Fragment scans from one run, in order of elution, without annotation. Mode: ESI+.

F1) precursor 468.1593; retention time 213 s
strong (>30%): 468.160 206.122
medium (5-30%): 455.256 250.149 236.132 177.059 159.096 137.065 120.086 86.102

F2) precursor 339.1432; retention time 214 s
strong (>30%): 254.114 251.109 245.109 228.105 208.053 190.043 172.033 120.086 116.076 70.072

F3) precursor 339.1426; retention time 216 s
strong (>30%): 319.099 254.114 251.108 245.108 228.107 208.054 190.044 172.033 120.086 116.076

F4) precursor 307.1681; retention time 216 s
strong (>30%): 164.076 138.096 136.081
medium (5-30%): 165.078 152.075 139.099 137.085 124.082
weak (<5%): 182.087 126.097

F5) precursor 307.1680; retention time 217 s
strong (>30%): 164.075 138.097 136.080
medium (5-30%): 180.107 165.079 152.075 139.100 137.083 124.080 110.076

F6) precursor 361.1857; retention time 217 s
strong (>30%): 361.187 289.166
medium (5-30%): 290.167 120.087 110.076
weak (<5%): 291.172 175.124 149.063 136.079 86.103

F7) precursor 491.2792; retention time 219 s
strong (>30%): 199.148 145.065 120.086
medium (5-30%): 263.143 227.144 171.153 136.082 116.076 98.102 86.102

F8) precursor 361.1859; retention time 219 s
strong (>30%): 361.186 289.165
medium (5-30%): 290.167 166.064 133.107 120.086 110.077 86.103 84.087 70.073

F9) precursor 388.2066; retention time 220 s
strong (>30%): 386.190 372.192 278.993 194.053 120.086 116.075 110.076
medium (5-30%): 199.079 182.053 70.071

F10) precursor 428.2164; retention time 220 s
strong (>30%): 273.127 216.127
medium (5-30%): 274.131 255.117 217.137 173.135 159.070 120.086 110.077 86.103

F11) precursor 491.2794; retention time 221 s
strong (>30%): 199.149 145.066 120.085
medium (5-30%): 263.141 227.145 171.153 136.080 116.077 110.077 86.103

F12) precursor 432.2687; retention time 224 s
strong (>30%): 279.102 273.128 136.081 86.102
medium (5-30%): 378.168 274.132 255.116 215.107 187.113 147.118

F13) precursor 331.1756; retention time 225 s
strong (>30%): 331.176 259.156
medium (5-30%): 260.160
weak (<5%): 329.151 120.087 86.103

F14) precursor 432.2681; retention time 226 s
strong (>30%): 279.102 273.127 159.096 147.118 136.081 120.085 86.103
medium (5-30%): 429.248 129.107 110.077

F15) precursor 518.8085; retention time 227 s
strong (>30%): 329.135 263.145 260.202 211.150 147.117 140.076 130.092 120.086 116.076 86.103

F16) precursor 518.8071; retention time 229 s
strong (>30%): 263.143 211.148 136.081 120.086 116.076 86.103
medium (5-30%): 386.188 239.141 147.117 110.077

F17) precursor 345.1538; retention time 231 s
strong (>30%): 345.155 273.134
medium (5-30%): 309.092 299.104 287.148 274.138 147.121 130.068 120.086 86.104

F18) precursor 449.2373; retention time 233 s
strong (>30%): 449.239 377.217 180.107 120.086
medium (5-30%): 378.221 308.115 290.104 143.122 136.080 86.103

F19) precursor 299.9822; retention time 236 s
strong (>30%): 243.999 235.003 225.989 207.978 193.977 177.017
medium (5-30%): 281.008 236.007 203.031 189.968

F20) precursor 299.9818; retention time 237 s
strong (>30%): 243.999 235.003 225.989 207.978 193.977 177.016
medium (5-30%): 281.009 245.002 236.007 189.968

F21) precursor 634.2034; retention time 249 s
strong (>30%): 537.240 536.237
medium (5-30%): 554.246 538.239 534.223
weak (<5%): 555.251 535.225 522.248 518.227 166.090

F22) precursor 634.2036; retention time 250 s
strong (>30%): 537.240 536.237
medium (5-30%): 554.247 538.239 534.222
weak (<5%): 555.251 552.233 535.223 522.247 518.226

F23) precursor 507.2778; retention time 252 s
strong (>30%): 507.279 435.259
medium (5-30%): 436.261 383.266 382.261 221.157 126.028 120.086 119.092 86.103

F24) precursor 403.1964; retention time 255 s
strong (>30%): 403.197 331.176
medium (5-30%): 345.190 332.177 273.172
weak (<5%): 357.167 333.177 274.177 273.135 180.110

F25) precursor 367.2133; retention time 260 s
strong (>30%): 367.211 327.056
medium (5-30%): 365.196 351.057 345.065 315.058 309.046 241.042 223.032 194.124

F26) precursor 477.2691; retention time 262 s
strong (>30%): 477.270 405.249
medium (5-30%): 406.254 369.197 351.188
weak (<5%): 451.171 433.160 352.191 333.174 247.090

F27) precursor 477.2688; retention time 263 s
strong (>30%): 477.269 405.249
medium (5-30%): 451.169 406.255 369.195 352.191 351.188 247.092 120.086
weak (<5%): 126.028

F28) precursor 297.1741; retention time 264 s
strong (>30%): 285.163 269.134 211.126 164.076 136.079 125.088 124.081 110.066
medium (5-30%): 225.142 212.135

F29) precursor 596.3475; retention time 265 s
strong (>30%): 593.333 345.178 344.175 343.168
medium (5-30%): 594.337 470.264 469.256 468.251 462.269 346.181

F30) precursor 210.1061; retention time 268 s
strong (>30%): 154.081 151.034 133.022 117.038
medium (5-30%): 191.063 174.990 174.096 134.066 125.060 115.012

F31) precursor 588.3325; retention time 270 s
strong (>30%): 343.169
medium (5-30%): 467.243 466.236 344.174
weak (<5%): 468.251

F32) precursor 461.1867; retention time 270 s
strong (>30%): 461.186
medium (5-30%): 384.156 373.151 372.652 364.147 304.195 286.184 147.122 136.068 120.086

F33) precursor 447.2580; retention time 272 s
strong (>30%): 447.260 375.238
medium (5-30%): 376.241 351.187
weak (<5%): 369.199 253.197 156.081 136.069 124.082 110.078

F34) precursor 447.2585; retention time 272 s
strong (>30%): 447.259 375.238
medium (5-30%): 376.241 351.186
weak (<5%): 377.246 369.195 140.112 136.067 124.081 110.076

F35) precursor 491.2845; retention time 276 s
strong (>30%): 491.285 419.264
medium (5-30%): 420.268 369.197 351.187 233.168
weak (<5%): 489.317 261.165 247.089 120.086

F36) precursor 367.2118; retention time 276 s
strong (>30%): 367.212
medium (5-30%): 365.237 365.201 332.224 264.090 263.083 145.107 124.081 110.077 84.088

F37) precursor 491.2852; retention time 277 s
strong (>30%): 491.285 419.264
medium (5-30%): 420.268 369.198 351.189 233.170
weak (<5%): 489.321 367.134 349.170 120.086

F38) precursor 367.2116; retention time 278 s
strong (>30%): 367.212
medium (5-30%): 365.195 349.154 180.106 166.128 151.082 130.069 126.027 124.081 95.089

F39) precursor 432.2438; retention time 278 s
strong (>30%): 229.059 228.052
medium (5-30%): 414.234 369.200 351.187 258.118 240.111 216.110 160.048 145.106

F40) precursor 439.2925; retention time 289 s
strong (>30%): 131.076
medium (5-30%): 437.253 382.325 351.091 308.073 137.066 132.077 123.050 119.091 103.081

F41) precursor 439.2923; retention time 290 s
strong (>30%): 308.071 137.065 131.075
medium (5-30%): 351.090 309.072 250.150 249.188 177.060 151.081 103.081

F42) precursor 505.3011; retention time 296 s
strong (>30%): 505.300 433.279
medium (5-30%): 447.294 434.284
weak (<5%): 503.305 448.301 435.283 369.197 355.262 145.104

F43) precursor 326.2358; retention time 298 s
strong (>30%): 177.132 159.122 149.137 135.122 133.107 132.108 107.091 93.076 86.102
medium (5-30%): 105.075

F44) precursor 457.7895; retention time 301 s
strong (>30%): 389.253
medium (5-30%): 447.246 429.230 390.255 387.240 355.265 351.190 159.122 149.101 147.122

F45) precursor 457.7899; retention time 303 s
strong (>30%): 389.254
medium (5-30%): 447.243 390.254 355.263 351.189 247.091 161.140 159.122 149.101 147.123

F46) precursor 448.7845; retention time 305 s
strong (>30%): 447.242 446.235 445.228 429.236 355.265 159.122
medium (5-30%): 395.298 271.210 147.122 133.106

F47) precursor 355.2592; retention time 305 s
strong (>30%): 245.157 225.168 209.136 185.137 161.137 159.122 157.106 145.106 143.090 121.107

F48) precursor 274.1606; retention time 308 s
strong (>30%): 233.135 224.129 215.124 206.119
medium (5-30%): 200.118 159.120 145.107 119.091 105.075 95.091

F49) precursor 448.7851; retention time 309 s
strong (>30%): 447.244
medium (5-30%): 446.280 430.239 429.233 411.224 356.269 355.266 159.122 147.121
weak (<5%): 161.138

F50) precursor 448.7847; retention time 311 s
strong (>30%): 447.244 429.233 355.266
medium (5-30%): 446.280 430.239 411.226 356.271 159.122 147.122 124.080

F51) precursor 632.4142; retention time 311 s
strong (>30%): 632.415 447.244 355.266
medium (5-30%): 465.254 448.248 446.283 429.234 373.278 356.270 159.123

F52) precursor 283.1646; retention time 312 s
strong (>30%): 233.135 224.129 215.123 206.118
medium (5-30%): 200.118 196.099 159.122 145.107 105.076 95.092

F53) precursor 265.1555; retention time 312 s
strong (>30%): 224.130 215.125 206.119
medium (5-30%): 233.133 203.115 159.122 157.105 154.080 133.104 105.075

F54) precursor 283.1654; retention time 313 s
strong (>30%): 233.134 224.129 215.123 206.119
medium (5-30%): 200.121 196.100 159.123 147.121 145.107 95.091

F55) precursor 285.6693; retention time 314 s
strong (>30%): 224.129 215.124 206.118
medium (5-30%): 233.134 200.118 197.112 196.101 187.110 159.122 95.092

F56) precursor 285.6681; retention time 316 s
strong (>30%): 224.129 215.124 206.118
medium (5-30%): 233.135 200.118 196.099 187.110 159.122 133.107 107.091

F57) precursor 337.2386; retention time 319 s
strong (>30%): 335.192
medium (5-30%): 337.242 317.183 303.197 149.063 147.001 128.992 123.049 110.982
weak (<5%): 319.230

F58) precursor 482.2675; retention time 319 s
strong (>30%): 353.203 335.193
medium (5-30%): 354.206 336.195 317.182 289.194 176.111
weak (<5%): 318.184 188.147 158.101

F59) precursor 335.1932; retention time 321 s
strong (>30%): 335.195
medium (5-30%): 333.208 317.180 203.112 165.095 149.103 147.121 107.091 95.093
weak (<5%): 234.154

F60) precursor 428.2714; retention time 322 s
strong (>30%): 355.266
medium (5-30%): 411.224 373.276 356.270 247.173 213.168 161.137 159.123 147.122 145.106

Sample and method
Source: Mus musculus
Mass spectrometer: impact
Run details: infection phase: post; health: healthy; treatment: uninfected control; method: LC-MS C18 positive ESI, maXis Impact; time: day 90 post-infection; material: feces; latitude and longitude as deposited: 32.84 N, 117.26 W; extract: 50% methanol
